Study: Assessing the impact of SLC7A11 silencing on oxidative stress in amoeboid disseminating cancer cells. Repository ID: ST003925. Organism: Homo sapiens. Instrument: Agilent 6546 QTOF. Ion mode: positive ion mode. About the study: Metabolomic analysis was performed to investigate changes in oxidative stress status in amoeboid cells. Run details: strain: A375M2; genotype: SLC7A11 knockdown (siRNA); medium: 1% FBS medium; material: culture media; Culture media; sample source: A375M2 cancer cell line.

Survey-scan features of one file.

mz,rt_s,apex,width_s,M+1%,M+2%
405.844,78,1.8e4,52,-,-
770.799,78,6.8e3,17,-,-
110.059,79,6.1e3,27,-,-
552.854,81,2.5e4,87,8,-
126.054,81,1.2e4,67,-,-
779.748,81,6.0e3,21,-,-
923.006,82,6.1e3,107,-,-
1468.644,83,7.6e3,9,-,-
252.142,85,1.4e4,112,-,-
376.901,86,1.4e4,15,-,-
581.807,87,2.3e4,33,-,-
1109.694,87,8.6e3,26,-,-
757.769,87,7.5e3,32,-,-
1056.783,88,7.3e3,34,-,-
704.858,89,1.1e4,31,-,-
918.767,90,2.5e4,52,-,-
904.779,90,8.0e3,48,-,-
1628.627,90,6.9e3,18,-,-
1131.670,90,6.0e3,30,-,-
902.800,91,2.6e4,39,10,12
528.895,91,2.2e4,36,8,-
1452.669,91,1.1e4,35,-,-
880.821,91,8.8e3,29,-,-
728.817,91,8.7e3,44,-,-
726.838,92,3.7e4,44,-,-
1468.634,92,1.1e4,43,-,-
1314.637,92,6.7e3,12,-,-
551.868,92,6.5e3,61,-,-
1094.730,93,2.2e4,39,-,-
110.939,93,9.5e3,51,-,-
1080.741,93,8.0e3,33,-,-
567.845,93,7.7e3,70,-,-
158.968,94,4.6e4,20,-,-
1078.763,94,2.5e4,36,14,11
1254.726,94,1.4e4,32,-,-
1270.693,94,9.9e3,36,18,-
933.731,94,6.1e3,31,-,-
1430.688,95,7.7e3,29,29,20
780.754,96,7.3e3,15,-,-
1292.672,97,1.8e4,50,-,-
140.957,100,9.2e3,53,-,-
742.805,101,4.1e4,62,-,-
1100.743,101,1.9e4,53,20,-
1276.706,101,1.6e4,43,-,-
1468.660,103,6.0e3,9,-,-
1490.613,104,7.5e3,58,-,-
1308.639,105,8.4e3,60,-,-
924.781,106,1.9e4,62,15,-
160.964,107,1.0e4,46,-,-
1116.709,112,2.1e4,64,-,-
1298.686,113,7.5e3,59,-,-
1314.653,115,9.5e3,73,25,-
1132.692,118,8.2e3,8,-,-
180.940,119,5.9e3,67,-,-
375.903,120,1.2e4,88,-,-
1138.691,120,1.1e4,53,-,-
940.747,122,2.6e4,73,-,-
748.819,122,1.9e4,77,14,21
568.846,122,7.8e3,69,-,-
582.814,122,6.8e3,57,-,-
396.895,123,2.9e4,71,5,-
394.872,124,7.6e3,102,-,-
572.858,125,2.5e4,82,11,-
356.892,125,9.8e3,90,-,-
1122.725,125,8.9e3,54,25,-
764.785,126,2.8e4,65,-,-
104.106,126,5.9e3,40,-,-
766.765,127,6.3e3,55,-,-
1330.619,129,6.2e3,56,-,-
946.763,130,1.2e4,51,-,-
392.883,130,8.3e3,89,-,-
962.729,131,1.3e4,50,-,-
1132.677,132,1.1e4,74,15,14
354.858,132,6.3e3,47,-,-
372.869,135,3.2e4,89,-,-
594.839,137,1.1e4,47,-,-
978.693,138,7.2e3,42,-,-
590.802,138,6.8e3,40,-,-
406.852,139,2.3e4,56,-,-
956.715,139,1.5e4,67,-,-
1154.655,139,7.5e3,41,-,-
984.711,141,6.3e3,31,-,-
780.752,143,1.6e4,55,-,-
588.823,144,3.5e4,54,-,-
123.054,144,8.7e3,45,-,-
374.914,145,4.4e4,16,-,-
220.934,145,4.0e4,53,-,-
786.766,145,1.5e4,41,-,-
924.790,145,8.6e3,9,-,-
1138.706,146,6.5e3,8,-,-
770.801,150,9.8e3,50,-,-
808.748,150,7.1e3,34,-,-
444.798,151,8.9e3,32,-,-
212.879,152,9.4e3,45,-,-
394.849,152,8.7e3,31,-,-
414.839,153,6.1e3,37,-,-
211.143,153,6.0e3,93,-,-
418.878,155,1.1e4,42,-,-
398.873,155,7.1e3,45,-,-
632.785,155,6.1e3,27,-,-
202.923,156,1.5e4,45,-,-
610.805,156,1.5e4,35,-,-
425.196,157,2.5e4,22,23,-
176.091,157,2.4e4,11,-,-
600.280,157,1.8e4,8,-,-
300.643,157,7.5e3,9,24,-
246.933,157,7.0e3,41,-,-
291.639,157,6.2e3,8,35,-
230.889,158,1.6e4,39,-,-
776.242,158,6.8e3,7,28,-
439.212,159,6.6e3,7,-,-
412.860,160,4.2e4,45,-,-
218.938,160,1.1e4,55,-,-
802.732,160,1.0e4,25,17,-
604.789,161,2.3e4,42,8,-
239.965,161,1.4e4,10,-,-
626.769,161,1.1e4,13,-,-
450.810,161,9.4e3,12,-,-
818.699,161,6.0e3,22,-,-
236.898,162,4.0e4,5,-,-
410.816,162,1.7e4,8,-,-
102.942,162,1.3e4,54,-,-
642.735,162,1.2e4,5,-,-
218.888,162,1.1e4,6,-,-
414.845,162,1.1e4,8,-,-
439.811,162,1.1e4,3,-,-
413.850,162,1.0e4,5,-,-
197.923,162,1.0e4,4,-,-
136.930,162,1.0e4,35,-,-
407.186,162,8.3e3,21,-,-
332.829,162,7.6e3,4,-,-
313.882,162,7.4e3,3,-,-
321.870,162,7.4e3,4,-,-
432.819,162,7.3e3,5,-,-
420.838,162,6.4e3,7,-,-
331.840,162,6.3e3,4,-,-
224.885,163,3.1e4,4,-,-
109.942,163,3.1e4,6,-,-
233.890,163,2.8e4,4,-,-
126.936,163,2.6e4,6,-,-
100.963,163,2.5e4,8,-,-
185.892,163,2.3e4,4,-,-
340.845,163,2.2e4,7,-,-
216.896,163,2.0e4,5,-,-
466.773,163,1.9e4,8,-,-
332.856,163,1.8e4,13,-,-
225.902,163,1.5e4,5,-,-
351.830,163,1.2e4,6,-,-
359.818,163,1.2e4,4,28,-
177.903,163,1.1e4,4,-,-
123.944,163,8.1e3,3,-,-
302.890,163,7.3e3,8,-,-
122.912,163,7.2e3,10,-,-
447.799,163,6.9e3,7,-,-
333.854,163,6.7e3,8,-,-
217.912,163,6.2e3,7,-,-
178.896,163,6.0e3,7,-,-
236.886,164,2.7e4,13,-,-
145.909,164,2.7e4,10,-,-
244.875,164,2.4e4,5,-,-
512.778,164,1.4e4,9,-,-
168.911,164,1.4e4,9,-,-
263.848,164,1.3e4,6,-,-
158.899,164,1.2e4,13,-,-
458.783,164,9.3e3,7,-,-
302.862,164,9.0e3,10,-,-
496.800,164,9.0e3,14,-,-
137.920,164,8.8e3,13,-,-
213.870,164,8.7e3,5,-,-
320.849,164,7.7e3,7,-,-
280.858,164,7.5e3,9,-,-
243.858,164,7.3e3,5,-,-
270.873,164,6.4e3,13,-,-
154.914,164,6.0e3,12,-,-
210.887,165,2.9e4,10,-,-
450.795,165,1.9e4,13,28,26
275.866,165,1.8e4,10,14,-
336.816,165,1.4e4,8,-,-
160.923,165,1.2e4,11,-,-
393.806,165,1.2e4,7,31,-
271.837,165,1.1e4,7,-,-
374.832,165,1.0e4,5,-,-
317.842,165,9.8e3,6,-,-
385.817,165,9.5e3,10,-,-
309.854,165,9.1e3,9,-,-
328.827,165,8.9e3,10,-,-
255.859,165,6.4e3,8,-,-
401.794,165,6.4e3,6,-,-
382.821,166,2.8e4,10,-,-
202.899,166,2.8e4,12,20,-
267.877,166,2.6e4,11,-,-
366.843,166,2.0e4,13,27,25
320.838,166,1.4e4,13,32,33
158.882,166,7.3e3,9,-,-
260.888,166,6.9e3,12,-,-
286.851,166,6.4e3,7,-,-
301.864,166,6.3e3,10,-,-
173.887,166,6.1e3,10,-,-
110.008,167,3.4e4,13,-,-
580.752,167,7.7e3,11,46,40
112.005,167,6.0e3,13,-,-
170.927,168,3.4e4,11,-,-
259.888,168,1.6e4,12,-,-
127.908,168,1.0e4,11,-,-
316.878,168,9.1e3,10,-,-
564.774,168,8.6e3,11,51,45
218.909,169,2.8e4,11,-,-
389.845,169,6.7e3,9,38,-
112.921,169,6.0e3,12,-,-
718.767,169,5.9e3,8,-,-
458.853,170,4.5e4,9,24,22
328.896,170,4.0e4,10,26,16
124.939,170,3.5e4,10,16,-
474.830,170,3.3e4,10,11,-
588.810,170,1.6e4,9,23,23
312.918,170,1.1e4,9,-,-
414.881,170,7.5e3,9,36,-
246.118,171,3.5e4,11,14,-
442.875,171,2.7e4,9,34,34
572.832,171,1.7e4,8,34,42
154.949,171,1.5e4,10,-,-
204.096,171,1.4e4,10,-,-
109.962,171,1.4e4,9,-,-
434.818,171,1.2e4,11,42,35
144.909,171,9.3e3,11,-,-
202.932,171,7.9e3,11,-,-
158.927,171,6.9e3,11,-,-
260.389,171,6.8e3,11,-,-
368.876,171,6.1e3,10,-,-
702.788,171,6.0e3,7,51,-
183.962,172,2.9e4,9,-,-
184.959,172,2.7e4,9,18,-
138.972,172,2.0e4,9,-,-
266.914,172,1.8e4,13,-,-
110.959,172,1.5e4,9,-,-
324.867,172,1.4e4,13,-,-
194.910,172,1.1e4,12,32,-
397.834,172,8.6e3,10,-,-
267.915,172,7.7e3,11,-,-
251.900,172,7.4e3,11,-,-
556.855,172,7.4e3,7,46,59
140.969,172,7.0e3,11,-,-
238.918,172,6.7e3,9,-,-
268.912,172,6.6e3,12,-,-
426.898,172,6.4e3,9,-,-
325.865,172,6.3e3,13,-,-
694.730,172,6.0e3,10,61,56
600.280,173,2.0e4,11,34,-
582.269,173,1.6e4,21,32,-
186.921,173,8.2e3,12,-,-
139.973,173,8.2e3,7,-,-
350.865,173,7.2e3,12,-,-
300.901,173,6.0e3,10,-,-
299.038,174,2.3e4,4,-,-
315.015,174,1.9e4,4,-,-
130.085,174,1.3e4,5,-,-
170.944,174,8.7e3,11,-,-
204.895,175,2.8e4,4,-,-
176.883,175,2.5e4,4,-,-
334.852,175,2.4e4,4,16,28
350.830,175,2.3e4,4,-,-
160.906,175,1.4e4,4,-,-
185.058,175,1.1e4,5,-,-
318.874,175,1.1e4,4,-,-
188.917,175,8.5e3,4,-,-
464.810,175,7.6e3,6,-,-
136.921,176,1.2e4,4,-,-
356.847,176,7.7e3,4,-,-
147.112,176,7.4e3,6,-,-
300.833,177,2.3e4,4,-,-
368.820,177,1.7e4,3,-,-
226.890,177,1.0e4,5,-,-
306.850,178,2.6e4,4,-,-
258.880,179,6.4e3,4,-,-
264.897,180,1.1e4,5,-,-
354.866,180,6.8e3,4,-,-
348.848,180,6.3e3,3,-,-
263.145,181,3.7e4,4,-,-
226.950,181,2.4e4,4,-,-
288.920,181,1.2e4,4,-,-
246.118,181,1.1e4,5,-,-
221.123,181,8.1e3,4,-,-
582.270,182,3.9e4,5,25,-
164.929,182,2.1e4,4,-,-
186.911,182,1.6e4,4,-,-
216.921,182,1.0e4,3,-,-
614.296,189,1.3e4,6,32,8
582.269,189,7.5e3,5,31,-
219.082,190,4.0e4,4,9,-
200.040,190,6.3e3,5,-,-
280.091,191,2.4e4,5,-,-
359.089,191,1.3e4,4,-,-
197.100,191,9.8e3,5,-,-
221.017,191,9.7e3,4,-,-
207.013,191,9.5e3,4,-,-
451.119,191,7.0e3,4,-,-
283.068,192,4.6e4,4,9,-
164.028,192,2.7e4,4,-,-
104.992,192,7.1e3,3,-,-
261.086,193,2.8e4,7,16,-
175.118,193,1.7e4,7,-,-
219.025,193,7.4e3,22,-,-
383.114,197,4.0e4,11,13,7
205.067,197,1.8e4,8,-,-
214.005,197,7.5e3,16,-,-
140.067,199,1.8e4,6,7,-
203.061,200,3.3e4,17,11,22
510.195,201,1.8e4,6,23,-
707.260,201,1.8e4,5,41,15
729.242,201,9.2e3,5,27,-
169.057,201,7.7e3,14,-,-
164.929,203,6.9e3,15,-,-
137.070,204,2.0e4,7,12,-
103.038,204,1.3e4,6,-,-
102.091,205,1.2e4,8,15,-
203.014,205,1.2e4,7,-,-
803.262,205,7.7e3,5,26,36
265.110,206,2.1e4,6,16,-
112.021,206,1.7e4,6,-,-
328.042,206,1.4e4,6,23,-
306.060,206,1.4e4,6,16,-
126.037,206,1.2e4,9,-,-
423.062,206,8.6e3,7,16,28
123.067,206,8.6e3,9,-,-
224.084,206,7.6e3,6,-,-
381.076,206,6.6e3,11,-,-
129.065,208,7.9e3,6,-,-
164.028,208,7.1e3,14,-,-
256.819,208,6.7e3,18,-,-
176.091,209,2.5e4,7,8,-
136.047,210,3.2e4,7,5,-
263.145,210,2.7e4,6,15,-
570.220,210,2.6e4,8,27,9
789.267,210,1.8e4,6,33,13
825.244,210,8.5e3,8,36,59
158.996,210,7.3e3,14,-,-
254.822,210,6.2e3,17,-,-
373.156,210,6.2e3,8,-,-
154.058,211,3.3e4,4,7,-
191.039,211,2.6e4,17,-,-
160.034,211,1.7e4,4,-,-
138.052,211,1.1e4,5,-,-
400.021,211,8.5e3,5,-,-
176.039,211,8.3e3,5,-,-
170.032,211,7.2e3,4,-,-
298.099,212,4.3e4,5,14,-
342.063,212,3.4e4,4,13,-
320.081,212,2.3e4,4,-,-
244.077,212,9.8e3,5,-,-
147.076,213,1.4e4,5,-,-
276.117,213,9.5e3,5,-,-
169.057,213,8.1e3,4,-,-
357.248,213,7.6e3,4,-,-
168.064,213,6.5e3,5,-,-
335.092,213,6.4e3,5,-,-
141.065,214,3.2e4,4,-,-
352.061,214,3.1e4,4,-,-
512.104,214,2.8e4,4,-,-
144.101,214,2.7e4,4,-,-
468.047,214,1.9e4,4,-,-
123.055,214,1.0e4,4,-,-
122.027,214,9.6e3,4,-,-
264.053,214,9.1e3,5,-,-
233.153,214,8.6e3,4,-,-
543.127,214,7.1e3,5,-,-
367.064,214,6.9e3,4,-,-
429.094,214,6.7e3,4,-,-
199.106,215,3.9e4,4,-,-
167.092,215,3.4e4,3,-,-
472.111,215,3.1e4,8,-,-
112.050,215,2.4e4,4,-,-
291.067,215,1.9e4,8,-,-
229.117,215,1.9e4,3,-,-
102.054,215,1.8e4,10,-,-
170.117,215,1.8e4,3,-,-
156.076,215,1.6e4,4,-,-
224.062,215,1.4e4,4,-,-
118.031,215,1.2e4,4,-,-
440.138,215,1.2e4,4,-,-
568.180,215,1.1e4,4,-,-
139.097,215,1.1e4,3,-,-
171.076,215,1.0e4,3,-,-
150.077,215,9.6e3,4,-,-
158.117,215,9.1e3,14,-,-
101.016,215,8.8e3,4,-,-
185.037,215,8.7e3,8,-,-
308.083,215,7.8e3,4,-,-
489.120,215,7.2e3,7,-,-
132.065,215,7.1e3,6,-,-
160.132,215,7.0e3,4,-,-
156.064,215,6.0e3,11,-,-
344.103,216,4.3e4,4,-,-
412.086,216,3.8e4,9,24,-
679.187,216,2.2e4,7,-,-
206.051,216,2.1e4,4,-,-
165.025,216,1.9e4,9,-,-
281.123,216,1.6e4,7,-,-
246.045,216,1.5e4,8,-,-
427.090,216,1.1e4,9,-,-
133.053,216,1.1e4,10,17,16
